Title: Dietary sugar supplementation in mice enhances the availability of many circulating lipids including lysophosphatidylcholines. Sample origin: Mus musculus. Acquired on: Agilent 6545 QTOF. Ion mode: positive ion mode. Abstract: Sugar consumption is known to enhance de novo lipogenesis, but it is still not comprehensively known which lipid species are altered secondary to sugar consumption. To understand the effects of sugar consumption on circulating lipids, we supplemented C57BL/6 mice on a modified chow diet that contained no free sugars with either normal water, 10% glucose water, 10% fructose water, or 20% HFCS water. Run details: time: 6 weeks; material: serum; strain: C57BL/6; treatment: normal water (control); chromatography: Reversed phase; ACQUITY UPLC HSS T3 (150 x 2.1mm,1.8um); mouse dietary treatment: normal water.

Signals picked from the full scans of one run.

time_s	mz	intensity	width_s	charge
1100	936.6	3.4e2	5	-
1101	413.4	5.2e2	5	-
1101	575.5	4.1e2	10	-
1101	1096.0	3.2e2	4	-
1102	538.5	1.6e3	8	1
1102	581.6	3.5e2	6	-
1102	797.6	3.3e2	4	-
1102	595.6	2.8e2	5	-
1102	775.5	1.1e3	7	1
1102	881.5	3.1e2	3	-
1103	839.7	4.2e2	5	-
1103	864.5	3.8e2	12	-
1104	722.5	3.0e2	4	-
1104	796.5	1.2e3	6	1
1105	716.4	3.8e2	32	-
1105	748.5	3.2e2	10	-
1107	788.6	1.3e3	3	-
1107	762.6	1.3e3	11	1
1107	759.6	3.7e2	4	-
1108	663.5	8.5e2	6	1
1108	284.3	2.8e2	6	-
1109	227.0	3.7e2	15	-
1110	220.9	5.9e2	46	-
1111	778.7	5.1e2	12	1
1112	772.6	1.1e3	6	1
1112	794.6	4.3e2	6	-
1112	570.5	4.8e2	4	-
1112	601.5	3.3e2	3	-
1113	1485.9	7.9e2	7	1
1113	569.5	7.0e2	5	-
1113	660.5	4.2e2	58	-
1113	775.9	1.1e3	7	1
1113	283.3	7.5e2	44	-
1114	529.5	1.3e3	6	1
1114	772.6	1.0e3	5	1
1114	799.5	4.4e2	5	-
1114	833.7	1.6e3	7	1
1114	780.6	1.0e3	6	1
1114	895.6	5.1e2	8	-
1114	484.4	3.8e2	33	-
1115	1506.9	1.0e3	6	1
1115	1484.9	9.6e2	6	-
1115	716.4	3.9e2	17	-
1115	728.6	1.5e3	6	1
1115	684.6	1.1e3	6	1
1115	776.4	7.2e2	8	-
1115	878.6	5.0e2	13	-
1115	785.6	3.8e2	2	-
1115	760.6	3.7e2	7	-
1115	440.4	3.6e2	9	-
1116	798.5	6.6e2	8	-
1116	705.5	5.9e2	6	1
1116	813.7	4.8e2	3	-
1117	159.0	3.9e2	19	-
1117	284.3	3.7e2	9	-
1117	487.4	3.1e2	3	-
1117	369.4	3.1e2	4	-
1117	802.6	4.8e2	5	-
1117	892.5	3.8e2	14	1
1119	374.4	6.5e2	9	-
1120	227.0	4.1e2	10	-
1121	815.6	3.4e2	10	-
1121	283.3	6.9e2	6	-
1122	785.7	3.1e2	2	-
1124	798.6	9.9e2	5	1
1124	741.5	5.1e2	5	-
1124	735.4	3.2e2	2	-
1124	808.6	2.9e2	6	-
1124	760.6	2.7e2	3	-
1125	714.5	1.2e3	6	1
1125	580.4	7.5e2	6	1
1125	774.5	7.1e2	6	1
1125	220.9	5.3e2	15	-
1125	697.5	4.5e2	4	-
1125	719.5	5.0e2	4	-
1125	748.5	2.9e2	7	-
1126	753.6	1.6e3	3	-
1127	639.5	4.0e2	3	-
1128	264.9	4.3e2	45	-
1128	756.6	6.5e2	5	1
1129	821.4	3.4e2	6	-
1130	792.6	1.5e3	6	-
1130	794.6	4.9e2	8	-
1130	743.4	4.3e2	6	-
1130	815.6	4.2e2	5	-
1130	883.4	3.7e2	4	-
1130	520.5	4.5e2	4	-
1130	760.5	3.5e2	3	-
1130	1366.9	2.8e2	5	-
1131	1363.9	1.4e3	6	1
1131	1325.9	8.7e2	4	1
1131	607.4	6.9e2	5	1
1131	753.4	1.1e3	6	-
1131	814.6	6.4e2	21	-
1131	944.7	4.9e2	6	1
1132	793.6	9.3e2	5	-
1132	770.4	5.2e2	6	1
1133	846.6	3.8e2	8	-
1134	660.6	5.6e2	6	-
1135	532.5	4.2e2	5	-
1135	704.5	3.1e2	6	-
1136	665.5	9.3e2	5	1
1136	283.3	6.5e2	11	-
1136	758.6	2.5e2	4	-
1136	808.7	1.0e3	5	1
1136	588.5	4.9e2	5	-
1136	338.3	4.9e2	78	-
1137	799.7	5.8e2	7	1
1137	559.4	3.8e2	5	-
1138	220.9	6.3e2	30	-
1138	484.4	2.8e2	4	-
1138	610.2	3.6e2	4	-
1139	716.4	3.7e2	3	-
1139	159.0	3.3e2	2	-
1139	788.6	4.5e2	5	-
1139	369.4	3.0e2	5	-
1142	610.5	1.1e3	6	1
1142	631.5	6.5e2	6	-
1142	288.9	4.1e2	9	-
1143	844.7	3.4e2	5	-
1144	866.7	7.6e2	6	1
1144	704.5	3.6e2	19	-
1146	484.4	3.6e2	15	-
1146	177.0	4.6e2	15	-
1147	788.6	3.6e2	5	-
1147	810.6	3.0e2	3	-
1147	714.6	1.4e3	6	1
1147	767.6	2.7e2	6	-
1147	936.6	2.6e2	5	-
1148	779.8	9.3e2	3	1
1148	675.6	4.4e2	4	-
1148	848.5	9.5e2	4	1
1148	831.6	3.5e2	4	-
1149	826.6	1.8e3	6	1
1149	636.6	1.3e3	6	1
1149	657.5	8.9e2	5	1
1149	793.8	4.6e2	5	-
1149	849.6	4.5e2	9	-
1149	369.4	3.8e2	5	-
1149	748.5	3.1e2	6	-
1150	848.6	6.0e2	5	-
1151	283.3	7.2e2	49	-
1151	638.6	5.3e2	6	-
1151	573.4	3.8e2	6	-
1151	848.6	3.6e2	4	-
1151	799.7	2.7e2	6	-
1152	177.0	3.6e2	8	-
1152	760.5	3.8e2	40	-
1153	288.9	3.6e2	4	-
1153	788.6	3.1e2	6	-
1154	766.6	5.4e2	6	-
1154	701.4	3.2e2	7	-
1154	216.9	2.6e2	4	-
1155	864.5	2.8e2	10	-
1157	564.4	7.4e2	5	1
1157	782.6	4.1e2	6	-
1157	828.7	3.3e2	5	-
1157	779.8	1.5e3	5	-
1158	828.6	1.4e3	6	1
1158	674.6	1.3e3	6	1
1158	793.8	7.0e2	5	1
1158	850.7	6.4e2	7	1
1158	851.6	5.4e2	6	-
1158	742.6	4.7e2	5	-
1158	818.7	8.9e2	5	1
1158	850.6	8.3e2	6	1
1158	792.6	5.1e2	2	-
1159	825.7	4.2e2	10	-
1160	824.6	4.1e2	13	-
1160	741.6	7.5e2	6	-
1160	936.6	3.2e2	17	-
1161	766.6	6.5e2	16	-
1162	743.6	4.1e2	41	-
1163	836.7	6.2e2	4	-
1163	388.4	5.9e2	5	-
1163	792.6	4.6e2	2	-
1164	758.6	2.8e2	6	-
1165	892.5	4.7e2	19	1
1165	920.6	4.3e2	7	-
1165	824.7	3.9e2	6	-
1166	781.6	6.5e2	6	-
1166	840.7	3.2e2	4	-
1167	587.5	8.8e2	2	-
1167	802.6	7.0e2	6	1
1167	534.5	3.2e2	3	-
1167	903.7	7.4e2	7	1
1167	848.7	4.9e2	6	-
1168	780.6	1.2e3	7	-
1168	704.5	3.8e2	11	-
1169	609.6	3.5e2	5	-
1169	818.6	3.9e2	5	1
1170	787.7	9.3e2	9	1
1170	548.5	5.5e2	6	-
1170	603.5	3.7e2	3	-
1171	667.7	1.1e3	7	1
1171	809.6	4.2e2	11	1
1172	822.6	3.8e2	8	-
1173	732.6	4.7e2	7	-
1174	805.6	3.7e2	2	-
1174	722.5	2.9e2	3	-
1175	429.4	4.1e2	6	-
1175	445.4	8.2e2	4	-
1175	827.6	3.3e2	4	-
1176	804.6	1.3e3	6	1
1176	808.6	4.1e2	7	-
1176	288.9	3.5e2	4	-
1177	826.6	7.9e2	7	-
1178	220.9	4.3e2	71	-
1178	756.6	3.7e2	5	-
1179	565.6	6.1e2	5	-
1179	766.6	3.7e2	12	-
1179	936.6	2.5e2	7	-
1180	577.4	4.5e2	4	-
1180	704.5	3.3e2	9	-
1180	369.4	3.3e2	6	-
1180	800.7	3.2e2	3	-
1181	227.0	5.8e2	52	-
1182	264.9	3.5e2	4	-
1182	786.6	3.2e2	3	-
1182	159.0	2.7e2	6	-
1184	470.4	3.6e2	6	-
1184	591.5	1.2e3	5	1
1184	587.5	3.7e2	2	-
1184	793.7	3.6e2	5	-
1184	586.5	3.3e2	3	-
1184	484.4	4.3e2	47	-
1184	917.6	3.4e2	4	-
1185	900.7	4.7e2	4	-
1185	781.6	3.4e2	3	-
1185	792.7	7.2e2	6	-
1185	897.8	5.7e2	5	-
1186	758.6	1.1e3	7	1
1186	848.6	8.8e2	6	-
1186	874.6	2.7e2	4	-
1186	780.6	7.3e2	7	-
1186	901.7	3.5e2	3	-
1186	802.6	3.4e2	3	-
1187	891.6	3.3e2	3	-
1187	766.6	3.8e2	10	-
1188	822.6	4.6e2	4	-
1189	445.4	8.2e2	5	-
1189	748.5	3.1e2	9	-
1189	741.5	4.3e2	4	-
1189	766.7	4.2e2	2	-
1189	633.5	2.6e2	3	-
1190	617.5	1.3e3	6	1
1190	612.6	4.7e2	6	-
1191	667.5	4.4e2	6	-
1191	596.5	4.2e2	4	-
1192	529.5	4.8e2	5	-
1192	288.9	4.7e2	10	-
1192	686.2	4.6e2	4	-
1192	216.9	3.9e2	7	-
1193	634.5	3.0e2	6	-
1194	684.2	9.7e2	5	1
1195	620.6	7.7e2	6	1
1195	643.5	8.5e2	6	1
1195	638.6	7.3e2	5	-
1197	832.7	5.7e2	6	1
1197	264.9	3.1e2	6	-
1197	892.5	3.7e2	27	-
1198	741.5	4.0e2	4	-
1199	599.4	4.5e2	4	-
1200	604.6	5.2e2	7	-
1200	575.5	1.4e3	9	1
1200	801.7	9.6e2	9	1
1200	632.6	3.9e2	3	-
1201	736.6	4.3e2	4	-
1201	618.6	9.0e2	7	1
1201	572.4	8.4e2	12	-
1201	590.5	3.3e2	6	-
1201	858.6	3.2e2	4	-
1201	766.5	2.8e2	2	-
1202	150.1	9.3e2	6	-
1202	672.4	3.7e2	4	-
1202	823.7	3.7e2	2	-
1204	880.6	3.0e2	4	-
1204	288.9	4.7e2	17	-
1205	369.4	6.8e2	14	-
1205	563.4	7.6e2	8	-
1205	646.6	5.3e2	6	-
1206	678.6	4.6e2	4	-
1206	733.7	3.5e2	2	-
1206	558.5	3.1e2	4	-
1207	668.6	1.0e3	6	1
1208	227.0	6.1e2	123	-
1210	716.4	3.7e2	12	-
1212	369.4	3.6e2	3	-
1214	798.7	1.6e3	5	1
1216	834.7	2.6e2	4	-
1218	716.4	3.9e2	10	-
1218	748.5	3.1e2	4	-
1219	216.9	4.0e2	17	-
1221	688.6	5.7e2	7	-
1223	1079.9	1.3e3	4	1
1223	769.6	5.1e2	5	-
1223	850.7	4.0e2	4	-
1223	385.3	3.7e2	2	-
1223	666.6	3.6e2	3	-
1223	936.6	3.5e2	7	-
1223	221.1	3.4e2	5	-
1223	551.4	3.3e2	3	-
1225	760.6	4.1e2	6	-
1226	816.7	5.0e2	9	-
1226	656.6	3.8e2	7	-
1226	837.7	5.0e2	7	-
1227	615.6	9.4e2	7	1
1227	681.7	7.5e2	6	-
1227	685.4	2.7e2	3	-
1228	815.7	1.1e3	8	-
1228	593.6	1.0e3	6	1
1228	694.7	7.8e2	6	1
1228	369.4	4.0e2	5	-
1229	680.7	1.1e3	6	-
1229	617.5	4.9e2	8	-
1230	677.5	8.1e2	5	-
1230	284.3	4.0e2	6	-
1230	810.6	2.5e2	4	-
1232	624.5	3.4e2	3	-
1233	242.9	3.4e2	4	-
1233	748.5	3.1e2	18	-
1234	704.5	4.7e2	76	-
1234	687.5	4.4e2	4	-
1235	216.9	2.9e2	4	-
1235	671.5	1.5e3	5	1
1235	666.6	7.4e2	5	1
1236	473.4	4.1e2	4	-
1238	619.5	1.7e3	6	1
1238	579.5	6.4e2	8	1
1239	716.4	4.0e2	34	-
1239	899.8	4.0e2	3	-
1239	588.5	3.6e2	3	-
1239	850.7	3.9e2	4	-
1240	593.5	7.4e2	6	-
1240	658.6	6.5e2	6	-
1240	614.6	4.7e2	5	-
1241	802.6	9.2e2	6	1
1241	936.6	2.9e2	9	-
1242	824.6	4.4e2	6	-
1243	660.5	4.6e2	147	-
1244	645.5	3.9e2	3	-
1245	288.9	4.2e2	30	-
1248	785.2	3.9e2	3	-
1248	216.9	3.9e2	4	-
1248	663.5	3.7e2	20	-
1248	630.6	1.5e3	6	1
1249	728.6	6.4e2	10	-
1249	484.4	4.5e2	39	-
1249	242.9	3.9e2	7	-
1249	686.6	7.8e2	5	1
1250	749.8	1.2e3	6	1
1250	710.7	3.7e2	5	-
1251	622.6	1.2e3	5	-
1251	792.7	4.6e2	7	1
1251	723.7	4.1e2	4	-
1251	604.6	5.9e2	7	-
1252	727.6	9.0e2	7	-
1252	709.7	7.0e2	6	-
1252	623.6	5.2e2	6	-
1253	764.6	9.5e2	106	-
1253	528.4	4.9e2	131	-
1253	220.9	3.9e2	16	-
1253	743.6	3.4e2	10	-
1254	369.4	7.7e2	11	-
1254	908.6	2.6e2	5	-
1255	484.4	3.4e2	2	-
1255	936.6	3.4e2	4	-
1256	703.6	1.1e3	9	1
1256	698.6	6.2e2	7	1
1256	629.5	7.9e2	5	-
1256	768.7	7.4e2	9	1
1258	624.6	5.3e2	20	-
1258	577.5	3.2e2	3	-
1260	576.5	9.0e2	5	-
1260	597.5	3.7e2	4	-
1261	748.5	3.3e2	20	-
1264	629.5	2.6e2	3	-
1264	794.6	9.0e2	13	-
1264	752.6	5.0e2	12	-
1265	727.5	8.6e2	15	1
1265	216.9	3.8e2	29	-
1266	722.5	6.2e2	15	1
1266	706.5	4.8e2	14	-
1267	650.6	3.6e2	4	-
1267	672.6	3.9e2	5	-
1267	820.6	3.4e2	8	-
1268	704.5	4.0e2	79	-
1269	705.5	8.8e2	13	-
1269	660.5	4.4e2	37	-
1269	220.9	3.4e2	3	-
1269	283.3	8.2e2	24	-
1269	892.5	4.3e2	68	-
1271	808.6	6.0e2	16	-
1271	796.7	3.1e2	2	-
1272	748.5	2.9e2	3	-
1272	792.7	5.5e2	10	1
1272	663.5	3.7e2	7	-
1272	722.6	3.7e2	9	-
1273	728.6	9.0e2	9	-
1273	744.6	8.4e2	3	-
